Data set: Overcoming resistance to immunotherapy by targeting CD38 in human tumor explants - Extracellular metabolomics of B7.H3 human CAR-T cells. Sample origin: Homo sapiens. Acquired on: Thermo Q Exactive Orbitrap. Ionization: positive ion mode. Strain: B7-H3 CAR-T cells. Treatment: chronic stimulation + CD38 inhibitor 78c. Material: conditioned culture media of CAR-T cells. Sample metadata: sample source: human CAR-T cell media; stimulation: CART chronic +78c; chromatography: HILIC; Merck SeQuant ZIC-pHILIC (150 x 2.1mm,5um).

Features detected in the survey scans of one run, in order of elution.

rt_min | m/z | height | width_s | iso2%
5.22 | 183.077 | 5.6e5 | 18 | -
5.22 | 315.103 | 5.6e5 | 13 | -
5.22 | 364.136 | 5.5e5 | 10 | -
5.22 | 124.040 | 5.1e5 | 23 | -
5.22 | 118.067 | 4.9e5 | 17 | -
5.22 | 415.123 | 4.3e5 | 18 | -
5.22 | 213.124 | 4.1e5 | 21 | -
5.22 | 214.144 | 3.8e5 | 20 | -
5.22 | 388.125 | 3.5e5 | 10 | -
5.22 | 84.064 | 3.5e5 | 23 | -
5.24 | 138.043 | 3.7e6 | 17 | -
5.24 | 228.098 | 1.4e6 | 14 | -
5.24 | 119.035 | 7.0e5 | 15 | -
5.24 | 178.072 | 6.0e5 | 17 | -
5.24 | 89.071 | 5.0e5 | 25 | -
5.24 | 315.119 | 4.8e5 | 17 | -
5.24 | 173.084 | 4.2e5 | 6 | -
5.24 | 189.087 | 3.8e5 | 23 | -
5.24 | 288.092 | 3.7e5 | 13 | -
5.24 | 160.025 | 3.5e5 | 11 | -
5.26 | 295.066 | 2.3e6 | 17 | -
5.26 | 262.165 | 1.3e6 | 24 | -
5.26 | 409.185 | 1.2e6 | 17 | -
5.26 | 200.055 | 1.0e6 | 15 | -
5.26 | 166.098 | 7.8e5 | 18 | -
5.26 | 110.035 | 5.5e5 | 17 | -
5.26 | 145.048 | 4.5e5 | 16 | -
5.26 | 312.095 | 4.1e5 | 17 | -
5.26 | 408.188 | 4.1e5 | 11 | -
5.26 | 294.126 | 4.0e5 | 15 | -
5.26 | 184.108 | 3.5e5 | 13 | -
5.28 | 130.159 | 3.0e6 | 31 | -
5.28 | 175.002 | 2.4e6 | 20 | -
5.28 | 137.051 | 1.7e6 | 14 | -
5.28 | 509.218 | 1.3e6 | 29 | -
5.28 | 156.051 | 6.2e5 | 17 | -
5.28 | 514.155 | 4.0e5 | 18 | -
5.28 | 201.074 | 3.8e5 | 14 | -
5.30 | 273.125 | 2.5e6 | 11 | -
5.30 | 142.050 | 1.7e6 | 18 | -
5.30 | 137.042 | 1.6e6 | 11 | -
5.30 | 156.085 | 3.9e5 | 17 | -
5.30 | 212.128 | 3.7e5 | 10 | -
5.32 | 272.129 | 7.6e5 | 11 | -
5.32 | 109.076 | 6.2e5 | 31 | -
5.32 | 375.121 | 3.6e5 | 18 | -
5.34 | 423.220 | 1.5e6 | 8 | -
5.34 | 324.182 | 1.4e6 | 8 | -
5.34 | 266.104 | 1.2e6 | 9 | -
5.34 | 172.097 | 6.2e5 | 23 | -
5.34 | 173.084 | 5.4e5 | 13 | -
5.34 | 222.124 | 4.9e5 | 14 | -
5.34 | 310.114 | 4.4e5 | 20 | -
5.34 | 366.138 | 3.9e5 | 5 | -
5.34 | 112.039 | 3.6e5 | 25 | -
5.34 | 217.155 | 3.6e5 | 9 | -
5.34 | 234.097 | 3.5e5 | 17 | -
5.35 | 424.215 | 3.0e6 | 8 | -
5.35 | 428.156 | 8.3e5 | 8 | -
5.35 | 380.172 | 4.5e5 | 6 | -
5.35 | 427.160 | 4.1e5 | 6 | -
5.35 | 323.186 | 3.9e5 | 6 | -
5.37 | 169.097 | 1.2e6 | 29 | -
5.37 | 415.099 | 1.1e6 | 39 | -
5.37 | 241.082 | 7.6e5 | 17 | -
5.37 | 174.089 | 5.1e5 | 15 | -
5.37 | 275.158 | 4.5e5 | 10 | -
5.37 | 137.088 | 3.5e5 | 20 | -
5.39 | 316.137 | 3.2e6 | 37 | -
5.39 | 126.066 | 2.1e6 | 19 | -
5.39 | 137.082 | 9.6e5 | 5 | -
5.39 | 132.082 | 5.0e5 | 19 | -
5.39 | 139.087 | 4.6e5 | 29 | -
5.39 | 345.130 | 3.7e5 | 10 | -
5.41 | 120.045 | 4.0e5 | 21 | -
5.43 | 132.142 | 2.6e6 | 19 | -
5.43 | 258.108 | 1.5e6 | 18 | -
5.43 | 136.076 | 1.4e6 | 38 | -
5.43 | 217.097 | 1.2e6 | 17 | -
5.43 | 450.178 | 4.4e5 | 8 | -
5.45 | 192.066 | 3.2e6 | 16 | -
5.45 | 86.118 | 6.9e5 | 10 | -
5.45 | 291.082 | 4.9e5 | 16 | -
5.45 | 437.081 | 3.8e5 | 10 | -
5.45 | 436.162 | 3.6e5 | 8 | -
5.47 | 144.102 | 2.6e6 | 21 | -
5.47 | 291.170 | 7.2e5 | 25 | -
5.47 | 317.140 | 6.1e5 | 22 | -
5.47 | 270.145 | 5.0e5 | 33 | -
5.47 | 304.083 | 3.4e5 | 8 | -
5.49 | 146.060 | 7.2e5 | 14 | -
5.49 | 289.139 | 6.7e5 | 24 | -
5.49 | 269.125 | 4.6e5 | 29 | -
5.49 | 343.064 | 4.4e5 | 26 | -
5.49 | 75.031 | 3.5e5 | 16 | -
5.51 | 132.094 | 1.7e6 | 23 | -
5.51 | 245.150 | 1.5e6 | 23 | -
5.51 | 132.091 | 1.2e6 | 14 | -
5.51 | 102.066 | 9.7e5 | 13 | -
5.51 | 132.115 | 9.7e5 | 19 | -
5.51 | 210.080 | 3.6e5 | 24 | -
5.53 | 132.113 | 9.5e5 | 17 | -
5.53 | 420.150 | 8.2e5 | 30 | -
5.53 | 417.109 | 4.7e5 | 44 | -
5.55 | 132.144 | 2.2e6 | 9 | -
5.55 | 132.085 | 1.2e6 | 10 | -
5.55 | 319.116 | 4.7e5 | 9 | -
5.57 | 230.114 | 1.3e6 | 22 | -
5.57 | 132.093 | 1.1e6 | 24 | -
5.57 | 86.118 | 7.5e5 | 11 | -
5.57 | 115.123 | 3.9e5 | 53 | -
5.58 | 132.111 | 2.0e6 | 15 | -
5.58 | 132.119 | 1.2e6 | 16 | -
5.58 | 416.261 | 4.9e5 | 15 | -
5.58 | 131.937 | 3.7e5 | 15 | -
5.60 | 138.116 | 1.4e6 | 22 | -
5.60 | 227.087 | 5.2e5 | 10 | -
5.62 | 147.077 | 4.3e5 | 16 | -
5.62 | 371.237 | 4.2e5 | 21 | -
5.64 | 320.134 | 1.2e6 | 19 | -
5.64 | 175.119 | 7.5e5 | 40 | -
5.66 | 76.076 | 3.8e6 | 7 | -
5.66 | 510.221 | 3.9e5 | 26 | -
5.68 | 200.165 | 3.1e6 | 49 | -
5.68 | 151.144 | 6.4e5 | 11 | -
5.68 | 259.129 | 4.7e5 | 7 | -
5.68 | 176.092 | 3.7e5 | 22 | -
5.70 | 125.071 | 3.6e6 | 15 | -
5.70 | 184.108 | 5.1e5 | 16 | -
5.70 | 197.092 | 5.0e5 | 24 | -
5.70 | 264.108 | 3.8e5 | 11 | -
5.70 | 272.113 | 3.4e5 | 8 | -
5.72 | 277.066 | 1.5e6 | 10 | -
5.72 | 215.066 | 9.2e5 | 39 | -
5.72 | 204.113 | 5.7e5 | 5 | -
5.72 | 249.108 | 4.0e5 | 34 | -
5.74 | 202.119 | 1.3e6 | 14 | -
5.74 | 199.089 | 9.0e5 | 10 | -
5.74 | 163.072 | 8.9e5 | 15 | -
5.74 | 162.076 | 5.2e5 | 64 | -
5.74 | 220.082 | 4.7e5 | 16 | -
5.74 | 687.215 | 4.5e5 | 25 | -
5.74 | 276.069 | 4.0e5 | 11 | -
5.74 | 246.078 | 3.7e5 | 11 | -
5.74 | 85.029 | 3.5e5 | 18 | -
5.76 | 123.055 | 2.7e6 | 22 | -
5.76 | 172.133 | 1.7e6 | 18 | -
5.76 | 370.234 | 1.6e6 | 53 | -
5.76 | 271.110 | 1.5e6 | 9 | -
5.76 | 239.139 | 1.4e6 | 20 | -
5.76 | 194.085 | 1.3e6 | 40 | -
5.76 | 114.092 | 1.1e6 | 36 | -
5.76 | 158.081 | 1.1e6 | 14 | -
5.76 | 286.140 | 6.8e5 | 14 | -
5.76 | 123.041 | 5.8e5 | 39 | -
5.76 | 275.124 | 4.5e5 | 14 | -
5.76 | 132.012 | 4.5e5 | 16 | -
5.76 | 188.092 | 4.2e5 | 10 | -
5.76 | 168.077 | 3.7e5 | 11 | -
5.76 | 257.077 | 3.5e5 | 17 | -
5.78 | 526.223 | 2.0e6 | 46 | -
5.78 | 160.097 | 1.2e6 | 13 | -
5.78 | 313.115 | 8.3e5 | 17 | -
5.78 | 186.076 | 7.1e5 | 21 | -
5.78 | 128.954 | 6.1e5 | 32 | -
5.78 | 200.201 | 5.6e5 | 38 | -
5.78 | 130.050 | 5.0e5 | 42 | -
5.78 | 139.050 | 5.0e5 | 16 | -
5.78 | 396.131 | 4.9e5 | 17 | -
5.78 | 152.047 | 4.9e5 | 13 | -
5.78 | 172.080 | 4.6e5 | 11 | -
5.78 | 113.071 | 4.0e5 | 7 | -
5.78 | 265.118 | 4.0e5 | 11 | -
5.78 | 168.066 | 3.9e5 | 15 | -
5.78 | 168.138 | 3.9e5 | 16 | -
5.78 | 158.093 | 3.5e5 | 15 | -
5.79 | 73.076 | 1.5e6 | 5 | -
5.79 | 127.087 | 1.4e6 | 7 | -
5.79 | 112.087 | 1.0e6 | 15 | -
5.79 | 466.201 | 8.7e5 | 7 | -
5.79 | 98.071 | 6.5e5 | 7 | -
5.79 | 132.066 | 5.8e5 | 18 | -
5.79 | 97.076 | 5.7e5 | 6 | -
5.79 | 101.071 | 4.6e5 | 6 | -
5.79 | 137.082 | 4.4e5 | 11 | -
5.79 | 186.096 | 4.3e5 | 17 | -
5.79 | 152.071 | 4.3e5 | 22 | -
5.79 | 243.098 | 4.2e5 | 28 | -
5.79 | 140.082 | 4.0e5 | 3 | -
5.79 | 276.090 | 3.7e5 | 24 | -
5.79 | 202.181 | 3.4e5 | 23 | -
5.81 | 112.051 | 1.8e6 | 13 | -
5.81 | 377.117 | 3.6e5 | 13 | -
5.83 | 106.086 | 1.5e6 | 15 | -
5.83 | 217.119 | 6.9e5 | 16 | -
5.83 | 177.058 | 3.5e5 | 11 | -
5.83 | 172.108 | 3.5e5 | 11 | -
5.85 | 193.155 | 2.5e6 | 11 | -
5.85 | 350.182 | 1.7e6 | 18 | -
5.85 | 119.083 | 8.8e5 | 5 | -
5.87 | 358.198 | 3.6e5 | 22 | -
5.89 | 118.081 | 2.6e6 | 14 | -
5.89 | 304.150 | 1.6e6 | 15 | -
5.89 | 195.038 | 7.2e5 | 17 | -
5.91 | 132.143 | 2.6e6 | 15 | -
5.91 | 132.119 | 1.4e6 | 14 | -
5.91 | 115.076 | 9.4e5 | 19 | -
5.91 | 86.118 | 8.9e5 | 14 | -
5.91 | 236.124 | 7.0e5 | 13 | -
5.91 | 86.106 | 5.4e5 | 15 | -
5.93 | 132.113 | 1.0e6 | 8 | -
5.93 | 118.077 | 4.9e5 | 11 | -
5.95 | 118.079 | 1.8e6 | 11 | -
5.95 | 118.072 | 8.9e5 | 9 | -
5.95 | 223.165 | 8.3e5 | 13 | -
5.95 | 258.109 | 6.0e5 | 10 | -
5.97 | 134.109 | 2.1e6 | 22 | -
5.97 | 176.066 | 2.0e6 | 16 | -
5.97 | 176.139 | 2.0e6 | 5 | -
5.97 | 73.076 | 1.8e6 | 8 | -
5.97 | 118.053 | 1.5e6 | 7 | -
5.97 | 118.095 | 8.7e5 | 15 | -
5.97 | 416.261 | 7.8e5 | 13 | -
5.99 | 80.050 | 9.3e5 | 22 | -
5.99 | 326.193 | 7.0e5 | 17 | -
6.00 | 86.094 | 2.1e6 | 14 | -
6.00 | 217.082 | 1.2e6 | 17 | -
6.00 | 82.065 | 9.6e5 | 17 | -
6.00 | 201.168 | 5.9e5 | 25 | -
6.02 | 132.061 | 2.2e6 | 14 | -
6.02 | 133.108 | 1.8e6 | 23 | -
6.02 | 86.075 | 8.3e5 | 14 | -
6.02 | 132.088 | 6.8e5 | 24 | -
6.02 | 358.197 | 4.5e5 | 9 | -
6.04 | 140.068 | 2.0e6 | 26 | -
6.06 | 118.052 | 1.9e6 | 13 | -
6.08 | 257.147 | 1.7e6 | 15 | -
6.08 | 132.144 | 1.4e6 | 7 | -
6.08 | 288.192 | 5.9e5 | 10 | -
6.08 | 291.203 | 5.7e5 | 11 | -
6.08 | 203.055 | 4.7e5 | 26 | -
6.08 | 86.118 | 4.6e5 | 11 | -
6.10 | 119.084 | 2.9e6 | 16 | -
6.10 | 86.100 | 1.7e6 | 19 | -
6.10 | 118.122 | 1.4e6 | 7 | -
6.10 | 118.073 | 6.2e5 | 11 | -
6.10 | 118.099 | 5.3e5 | 18 | -
6.12 | 146.060 | 3.8e6 | 6 | -
6.12 | 118.101 | 9.8e5 | 5 | -
6.12 | 181.097 | 9.4e5 | 17 | -
6.14 | 118.083 | 2.7e6 | 5 | -
6.14 | 225.087 | 2.1e6 | 15 | -
6.14 | 118.093 | 9.7e5 | 18 | -
6.14 | 276.108 | 7.3e5 | 23 | -
6.14 | 156.042 | 6.4e5 | 31 | -
6.16 | 135.028 | 2.8e6 | 6 | -
6.16 | 134.035 | 2.3e6 | 6 | -
6.16 | 248.149 | 1.4e6 | 14 | -
6.16 | 233.113 | 9.4e5 | 18 | -
6.16 | 90.066 | 8.4e5 | 13 | -
6.16 | 171.028 | 3.7e5 | 11 | -
6.18 | 228.098 | 8.6e5 | 18 | -
6.18 | 205.085 | 8.5e5 | 16 | -
6.20 | 125.071 | 1.8e6 | 9 | -
6.20 | 142.123 | 7.0e5 | 83 | -
6.20 | 277.103 | 4.5e5 | 18 | -
6.20 | 252.134 | 3.9e5 | 10 | -
6.21 | 188.061 | 1.1e6 | 8 | -
6.21 | 117.057 | 6.9e5 | 21 | -
6.21 | 186.149 | 3.6e5 | 18 | -
6.23 | 173.056 | 1.2e6 | 10 | -
6.23 | 188.079 | 1.2e6 | 10 | -
6.23 | 206.095 | 9.3e5 | 17 | -
6.23 | 115.054 | 6.7e5 | 15 | -
6.23 | 322.107 | 6.3e5 | 11 | -
6.23 | 377.146 | 6.1e5 | 9 | -
6.23 | 223.108 | 5.6e5 | 17 | -
6.23 | 239.086 | 5.2e5 | 18 | -
6.23 | 185.165 | 4.1e5 | 37 | -
6.23 | 187.144 | 3.7e5 | 10 | -
6.25 | 205.105 | 9.5e5 | 16 | -
6.25 | 154.050 | 7.4e5 | 23 | -
6.25 | 243.053 | 5.7e5 | 17 | -
6.25 | 237.196 | 3.6e5 | 75 | -
6.27 | 132.081 | 3.6e6 | 17 | -
6.27 | 150.051 | 2.5e6 | 17 | -
6.27 | 133.026 | 7.2e5 | 7 | -
6.27 | 145.084 | 6.3e5 | 20 | -
6.27 | 74.023 | 5.1e5 | 9 | -
6.29 | 170.060 | 2.3e6 | 17 | -
6.29 | 130.065 | 1.2e6 | 14 | -
6.29 | 249.061 | 1.2e6 | 20 | -
6.29 | 409.187 | 1.2e6 | 16 | -
6.29 | 143.073 | 1.1e6 | 20 | -
6.29 | 227.079 | 8.2e5 | 21 | -
6.29 | 140.044 | 6.5e5 | 20 | -
6.29 | 214.071 | 4.6e5 | 44 | -
6.29 | 97.076 | 3.6e5 | 16 | -
6.29 | 98.071 | 3.6e5 | 6 | -
6.31 | 150.065 | 3.1e6 | 23 | -
6.31 | 213.087 | 1.5e6 | 28 | -
6.31 | 160.108 | 9.4e5 | 14 | -
6.31 | 133.037 | 8.3e5 | 21 | -
6.31 | 150.009 | 8.0e5 | 13 | -
6.31 | 189.067 | 6.1e5 | 22 | -
6.31 | 241.082 | 5.5e5 | 29 | -
6.31 | 157.097 | 5.0e5 | 32 | -
6.31 | 249.108 | 4.2e5 | 22 | -
6.33 | 150.063 | 2.1e6 | 20 | -
6.33 | 106.049 | 1.4e6 | 22 | -
6.33 | 151.055 | 1.4e6 | 22 | -
6.33 | 105.037 | 1.2e6 | 20 | -
6.33 | 150.107 | 1.1e6 | 10 | -
6.33 | 142.065 | 6.9e5 | 18 | -
6.33 | 133.036 | 6.4e5 | 18 | -
6.33 | 160.076 | 6.3e5 | 22 | -
6.33 | 150.038 | 4.8e5 | 21 | -
6.33 | 149.071 | 4.6e5 | 54 | -
6.33 | 195.077 | 4.0e5 | 34 | -
6.33 | 145.072 | 3.8e5 | 10 | -
6.35 | 151.058 | 3.3e6 | 21 | -
6.35 | 109.063 | 2.6e6 | 20 | -
6.35 | 232.101 | 8.8e5 | 37 | -
6.35 | 218.121 | 6.3e5 | 25 | -
6.35 | 105.001 | 6.2e5 | 18 | -
6.35 | 177.102 | 5.8e5 | 20 | -
6.35 | 107.066 | 5.6e5 | 15 | -
6.35 | 388.190 | 5.2e5 | 18 | -
6.35 | 185.065 | 4.6e5 | 17 | -
6.35 | 180.087 | 4.3e5 | 58 | -
6.35 | 157.072 | 4.1e5 | 20 | -
6.35 | 188.139 | 3.6e5 | 15 | -
6.37 | 125.071 | 3.4e6 | 30 | -
6.37 | 175.054 | 3.3e6 | 39 | -
6.37 | 282.120 | 2.9e6 | 17 | 9
6.37 | 158.068 | 2.4e6 | 21 | -
6.37 | 155.069 | 2.4e6 | 18 | -
6.37 | 87.026 | 2.3e6 | 22 | -
6.37 | 142.098 | 1.9e6 | 23 | -
6.37 | 114.066 | 1.8e6 | 30 | -
6.37 | 105.056 | 1.5e6 | 21 | -
6.37 | 188.064 | 1.2e6 | 14 | -
6.37 | 184.108 | 1.2e6 | 22 | -
6.37 | 205.089 | 1.0e6 | 13 | -
6.37 | 205.087 | 1.0e6 | 15 | -
6.37 | 190.078 | 1.0e6 | 17 | -
6.37 | 100.051 | 7.4e5 | 13 | -
6.37 | 205.082 | 7.0e5 | 13 | -
6.37 | 160.095 | 5.8e5 | 16 | -
6.37 | 290.123 | 5.7e5 | 13 | -
6.37 | 392.288 | 4.1e5 | 94 | -
6.39 | 138.055 | 2.3e6 | 16 | -
6.39 | 208.118 | 2.0e6 | 23 | -
6.39 | 221.092 | 1.4e6 | 43 | -
6.39 | 134.031 | 1.0e6 | 20 | -
6.39 | 207.104 | 8.3e5 | 7 | -
6.39 | 194.022 | 7.4e5 | 18 | -
6.39 | 115.021 | 7.0e5 | 21 | -
6.39 | 85.028 | 6.6e5 | 20 | -
6.41 | 150.010 | 9.5e5 | 9 | -
6.41 | 150.068 | 8.7e5 | 21 | -
6.41 | 203.082 | 8.6e5 | 39 | -
6.41 | 187.072 | 7.4e5 | 40 | -
6.41 | 188.081 | 6.6e5 | 13 | -
6.41 | 196.097 | 5.5e5 | 21 | -
6.43 | 150.077 | 4.3e5 | 16 | -
6.43 | 168.150 | 3.5e5 | 22 | -
6.44 | 130.050 | 2.1e6 | 16 | -
6.44 | 273.108 | 1.6e6 | 20 | -
6.44 | 74.060 | 4.8e5 | 47 | -
6.44 | 150.070 | 3.9e5 | 18 | -
6.44 | 133.039 | 3.4e5 | 15 | -
6.46 | 217.119 | 4.2e5 | 17 | -
6.48 | 213.124 | 6.7e5 | 22 | -
6.50 | 238.109 | 1.3e6 | 15 | -
6.50 | 151.123 | 1.0e6 | 21 | -
6.50 | 178.123 | 9.7e5 | 22 | -
6.50 | 221.113 | 9.2e5 | 17 | -
6.50 | 275.091 | 9.1e5 | 9 | -
6.50 | 186.076 | 8.5e5 | 37 | -
6.50 | 253.080 | 7.4e5 | 21 | -
6.50 | 270.136 | 6.9e5 | 10 | -
6.50 | 374.137 | 5.6e5 | 11 | -
6.50 | 374.109 | 5.3e5 | 13 | -
6.50 | 103.058 | 5.3e5 | 30 | -
6.50 | 282.049 | 4.8e5 | 15 | -
6.50 | 237.113 | 4.7e5 | 11 | -
6.50 | 267.078 | 4.5e5 | 15 | -
6.50 | 199.064 | 4.4e5 | 15 | -
6.50 | 168.066 | 4.2e5 | 37 | -
6.52 | 90.091 | 2.1e6 | 9 | -
6.52 | 204.087 | 1.6e6 | 27 | -
6.52 | 253.109 | 9.4e5 | 10 | -
6.52 | 113.048 | 5.8e5 | 7 | -
6.52 | 202.180 | 5.2e5 | 70 | -
6.52 | 301.120 | 4.5e5 | 24 | -
6.54 | 167.082 | 2.8e6 | 30 | -
6.54 | 186.096 | 9.1e5 | 34 | -
6.54 | 333.146 | 3.7e5 | 14 | -
6.56 | 266.075 | 3.8e6 | 14 | -
